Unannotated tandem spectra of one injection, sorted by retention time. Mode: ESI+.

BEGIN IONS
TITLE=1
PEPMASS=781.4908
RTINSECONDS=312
89.058 8
102.069 7
133.088 11
177.115 7
270.098 5
338.850 5
339.721 5
393.211 5
464.190 6
485.140 5
533.255 7
735.350 6
777.495 5
781.493 100
END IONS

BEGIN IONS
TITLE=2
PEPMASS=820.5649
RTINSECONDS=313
89.062 14
117.091 14
133.090 20
177.110 21
177.164 14
199.133 16
203.150 12
239.198 35
257.222 17
397.821 12
447.221 12
817.450 19
818.487 13
820.564 100
END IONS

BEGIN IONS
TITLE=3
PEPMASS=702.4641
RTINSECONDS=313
87.046 15
89.059 23
103.038 19
146.094 25
177.117 14
195.182 13
239.198 16
299.133 19
309.197 13
315.205 12
413.169 21
699.326 14
700.301 15
702.466 100
END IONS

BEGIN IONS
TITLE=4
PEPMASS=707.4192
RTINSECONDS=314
89.059 5
108.087 5
157.102 6
243.145 6
266.123 5
407.209 5
430.255 5
503.291 8
534.368 5
537.614 5
649.413 18
651.419 7
704.453 5
707.424 100
END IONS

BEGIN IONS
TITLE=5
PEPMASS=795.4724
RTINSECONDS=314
89.060 9
133.085 8
179.103 5
183.141 5
219.135 4
243.138 5
351.215 4
547.334 6
612.327 4
616.340 5
737.457 20
738.471 4
791.516 9
795.472 100
END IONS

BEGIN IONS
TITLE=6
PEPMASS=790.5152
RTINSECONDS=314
89.058 19
129.088 13
133.085 25
149.133 13
175.098 12
195.187 17
239.189 14
257.210 13
301.240 16
357.155 18
600.017 12
737.466 13
785.967 14
790.514 100
END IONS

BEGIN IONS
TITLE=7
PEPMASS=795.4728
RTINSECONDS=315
103.042 3
135.045 3
147.068 4
265.158 3
271.151 3
342.154 3
437.220 3
478.304 4
582.248 3
737.456 8
791.503 3
792.777 3
793.480 3
795.470 100
END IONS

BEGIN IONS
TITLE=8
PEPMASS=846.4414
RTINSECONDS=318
119.086 61
120.086 11
133.068 4
135.079 23
281.138 16
282.144 5
415.212 100
416.214 18
417.218 5
432.237 36
433.246 10
435.260 3
437.197 28
665.443 3
END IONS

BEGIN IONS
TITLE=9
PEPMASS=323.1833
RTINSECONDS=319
81.071 7
110.034 7
123.118 17
128.061 9
155.031 9
177.127 11
181.158 9
205.165 8
247.240 7
255.167 6
263.168 6
265.157 7
321.241 6
323.180 100
END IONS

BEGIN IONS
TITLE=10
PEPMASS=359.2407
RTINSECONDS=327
133.102 1
135.116 1
175.147 1
257.225 1
275.201 1
357.144 1
357.279 10
359.241 100
END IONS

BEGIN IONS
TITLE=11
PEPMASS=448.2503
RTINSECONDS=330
91.056 12
93.072 12
124.022 11
129.069 10
131.084 15
133.101 9
159.118 12
165.091 18
369.137 12
402.249 12
426.140 21
427.150 12
444.157 19
448.249 100
END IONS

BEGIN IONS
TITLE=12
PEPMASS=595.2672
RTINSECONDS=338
91.055 6
95.049 5
133.068 5
162.118 10
177.115 5
199.111 5
415.249 6
475.231 7
476.233 6
535.257 17
536.270 7
556.256 6
593.342 5
595.272 100
END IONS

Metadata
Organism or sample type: Homo sapiens
Mass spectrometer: maXis impact HD
Material: stool (fecal swab)
Extract: 90% ethanol-water
Method: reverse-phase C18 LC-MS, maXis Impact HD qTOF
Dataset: American Gut Phase 1 - Metabolomics
Keywords: human, stool, fecal, metabolome
MassIVE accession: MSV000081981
